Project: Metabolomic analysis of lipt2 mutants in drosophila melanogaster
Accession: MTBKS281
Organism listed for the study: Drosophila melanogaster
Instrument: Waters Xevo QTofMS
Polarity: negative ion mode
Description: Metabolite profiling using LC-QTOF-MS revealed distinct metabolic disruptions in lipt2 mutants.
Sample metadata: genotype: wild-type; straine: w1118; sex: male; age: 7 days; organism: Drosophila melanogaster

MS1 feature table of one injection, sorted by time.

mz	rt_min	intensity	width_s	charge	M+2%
118.933	9.09	2.2e1	8	-	-
91.003	9.09	3.0e0	4	-	-
134.899	9.10	1.8e1	10	-	-
136.889	9.10	7.6e0	6	-	-
125.055	9.10	6.1e0	5	-	-
132.948	9.11	3.6e1	20	-	-
112.900	9.11	6.9e0	8	-	-
128.009	9.11	5.0e0	5	-	-
116.930	9.12	2.0e1	8	-	-
110.898	9.12	1.6e1	6	-	-
60.022	9.12	6.3e0	11	-	-
191.019	9.12	3.0e0	7	-	-
144.978	9.13	1.5e1	11	-	-
239.001	9.13	7.4e0	6	-	-
128.958	9.14	3.7e1	38	-	-
119.033	9.14	2.1e1	11	-	-
280.129	9.14	1.1e1	3	-	-
338.931	9.14	4.1e0	9	-	-
172.835	9.14	2.0e0	5	-	-
173.085	9.16	1.0e1	4	-	-
197.807	9.16	1.0e1	5	-	-
180.869	9.16	2.0e0	4	-	-
83.051	9.16	2.0e0	7	-	-
157.994	9.18	3.2e1	32	-	-
202.986	9.18	1.1e1	5	-	-
134.896	9.19	1.8e1	6	-	-
61.988	9.19	2.0e0	3	-	-
200.098	9.20	1.5e1	14	-	-
136.895	9.20	1.0e1	4	-	-
118.934	9.21	2.1e1	17	-	-
135.895	9.21	5.1e0	6	-	-
116.972	9.23	2.7e1	31	-	-
102.955	9.23	1.6e1	6	-	-
99.042	9.23	7.1e0	8	-	-
192.959	9.23	4.1e0	6	-	-
214.109	9.24	4.1e0	3	-	-
61.018	9.24	2.0e0	6	-	-
143.071	9.25	2.0e1	13	-	-
108.904	9.27	3.4e1	14	-	-
223.019	9.27	5.1e0	6	-	-
434.954	9.27	4.1e0	8	-	-
151.039	9.28	1.0e1	10	-	-
60.020	9.28	7.3e0	9	-	-
92.931	9.29	9.1e0	4	-	-
101.939	9.29	5.7e0	6	-	-
136.889	9.31	1.0e1	4	-	-
118.972	9.31	8.1e0	11	-	-
161.085	9.32	1.7e1	7	-	-
136.939	9.32	3.0e0	8	-	-
87.009	9.33	7.4e0	11	-	-
200.101	9.34	1.8e1	4	-	-
120.930	9.34	1.0e1	10	-	-
101.020	9.34	3.0e0	4	-	-
179.049	9.34	2.0e0	9	-	-
160.931	9.35	1.0e1	3	-	-
161.081	9.38	2.4e1	10	-	-
156.069	9.38	6.1e0	8	-	-
183.074	9.38	4.1e0	3	-	-
129.095	9.39	1.1e1	13	-	-
278.110	9.39	5.1e0	6	-	-
189.082	9.39	4.1e0	6	-	-
125.063	9.39	3.0e0	2	-	-
191.093	9.40	1.2e1	8	-	-
238.988	9.40	7.1e0	4	-	-
194.955	9.40	2.0e0	8	-	-
537.916	9.41	2.2e1	4	-	-
217.051	9.41	2.2e1	5	-	-
173.084	9.41	9.1e0	6	-	-
74.943	9.41	9.1e0	5	-	-
449.005	9.41	6.1e0	6	-	-
101.931	9.41	5.6e0	5	-	-
262.112	9.41	4.1e0	4	-	-
127.078	9.41	3.0e0	6	-	-
80.916	9.41	3.0e0	5	-	-
540.910	9.41	3.0e0	5	-	-
136.891	9.42	3.1e1	6	-	-
499.954	9.42	3.0e1	6	-	-
182.983	9.42	5.1e0	6	-	-
855.079	9.42	3.0e0	3	-	-
121.028	9.42	3.0e0	6	-	-
85.026	9.42	3.0e0	6	-	-
197.810	9.43	2.7e1	11	-	-
501.960	9.43	1.8e1	3	-	-
151.043	9.45	8.1e0	3	-	-
101.935	9.45	8.1e0	8	-	-
223.014	9.45	5.1e0	4	-	-
128.956	9.46	2.6e1	6	-	-
211.059	9.48	5.1e0	6	-	-
128.960	9.49	3.3e1	8	-	-
169.049	9.49	1.7e1	6	-	-
463.987	9.52	1.5e1	6	-	-
60.021	9.52	7.0e0	9	-	-
192.949	9.52	4.1e0	4	-	-
218.013	9.52	4.1e0	5	-	-
143.972	9.53	8.1e0	4	-	-
161.078	9.54	1.1e1	4	-	-
234.976	9.54	7.1e0	4	-	-
87.046	9.56	1.1e1	9	-	-
217.002	9.59	3.9e1	8	-	-
151.043	9.59	1.2e1	4	-	-
92.925	9.59	9.1e0	6	-	-
162.937	9.59	6.1e0	7	-	-
135.902	9.59	3.0e0	4	-	-
256.965	9.59	2.0e0	3	-	-
129.016	9.60	8.1e0	8	-	-
202.993	9.61	1.0e1	7	-	-
101.934	9.61	1.0e1	4	-	-
254.970	9.61	8.1e0	5	-	-
228.162	9.61	4.1e0	9	-	-
110.902	9.62	1.9e1	11	-	-
87.010	9.64	1.2e1	11	-	-
199.808	9.64	8.8e0	10	-	-
320.996	9.66	5.1e0	7	-	-
110.897	9.67	1.6e1	8	-	-
144.974	9.67	1.0e1	4	-	-
352.941	9.67	5.1e0	4	-	-
280.133	9.67	5.1e0	7	-	-
187.060	9.68	3.7e1	7	-	-
200.096	9.68	1.8e1	31	-	-
160.940	9.68	1.2e1	8	-	-
118.970	9.68	8.7e0	15	-	-
132.948	9.69	3.2e1	8	-	-
426.028	9.69	1.7e1	8	1	-
133.012	9.69	5.1e0	6	-	-
89.024	9.70	2.1e1	57	-	-
143.074	9.70	1.2e1	20	-	-
131.944	9.71	1.1e1	11	-	-
197.813	9.71	1.1e1	9	-	-
189.073	9.73	6.1e0	5	-	-
182.077	9.73	5.9e0	6	-	-
450.924	9.73	3.0e0	4	-	-
60.018	9.74	1.0e1	8	-	-
173.079	9.74	8.1e0	16	-	-
85.033	9.74	3.0e0	6	-	-
201.092	9.75	3.0e0	6	-	-
83.023	9.75	3.0e0	6	-	-
215.030	9.78	4.1e0	4	-	-
314.877	9.78	3.0e0	4	-	-
169.052	9.80	1.2e1	7	-	-
219.041	9.80	9.9e0	8	-	-
299.006	9.80	3.0e0	6	-	-
101.933	9.81	8.1e0	15	-	-
426.018	9.82	1.3e1	3	-	-
184.063	9.82	7.1e0	3	-	-
99.046	9.83	3.4e1	13	-	-
91.003	9.83	4.1e0	7	-	-
73.023	9.83	3.0e0	7	-	-
115.034	9.85	9.7e0	2	-	-
118.934	9.87	2.7e1	6	-	-
134.894	9.87	1.5e1	13	-	-
223.024	9.87	8.1e0	6	-	-
202.986	9.87	8.1e0	5	-	-
111.025	9.87	5.1e0	4	-	-
217.004	9.88	3.3e1	16	-	-
144.973	9.88	1.3e1	8	-	-
120.932	9.88	9.1e0	4	-	-
112.986	9.89	3.6e1	43	-	-
96.963	9.90	5.7e0	6	-	-
254.965	9.91	6.1e0	5	-	-
102.956	9.92	1.7e1	11	-	-
116.929	9.92	1.4e1	26	-	-
142.019	9.94	2.0e1	3	-	-
87.045	9.94	1.2e1	4	-	-
131.945	9.94	1.1e1	8	-	-
182.986	9.94	1.1e1	9	-	-
242.963	9.94	1.0e1	6	-	-
128.006	9.94	1.0e1	6	-	-
191.086	9.95	1.0e1	15	-	-
135.896	9.95	4.1e0	6	-	-
173.084	9.96	2.8e1	4	-	-
120.928	9.96	9.1e0	9	-	-
185.046	9.97	3.0e0	6	-	-
157.098	9.97	3.0e0	3	-	-
110.904	9.98	2.1e1	5	-	-
173.080	9.99	3.5e1	5	-	-
118.931	10.01	2.3e1	27	-	-
101.935	10.01	9.1e0	8	-	-
251.050	10.01	3.6e0	4	-	-
114.023	10.01	2.3e0	13	-	-
181.072	10.02	3.3e1	15	-	-
105.021	10.02	4.1e0	4	-	-
101.021	10.02	2.0e0	5	-	-
74.942	10.03	6.2e0	10	-	-
312.922	10.03	5.1e0	4	-	-
61.019	10.03	5.1e0	5	-	-
115.039	10.03	5.1e0	2	-	-
255.818	10.03	4.1e0	4	-	-
118.971	10.04	1.0e1	6	-	-
153.870	10.04	4.1e0	5	-	-
217.048	10.05	2.1e1	11	-	-
202.096	10.05	1.2e1	3	-	-
322.960	10.05	6.1e0	8	-	-
128.959	10.06	3.7e1	29	-	-
99.048	10.06	1.1e1	6	-	-
195.814	10.08	9.1e0	7	-	-
108.903	10.09	2.6e1	62	-	-
158.936	10.09	9.1e0	6	-	-
227.083	10.09	5.1e0	5	-	-
114.056	10.09	4.1e0	11	-	-
101.939	10.10	5.1e0	5	-	-
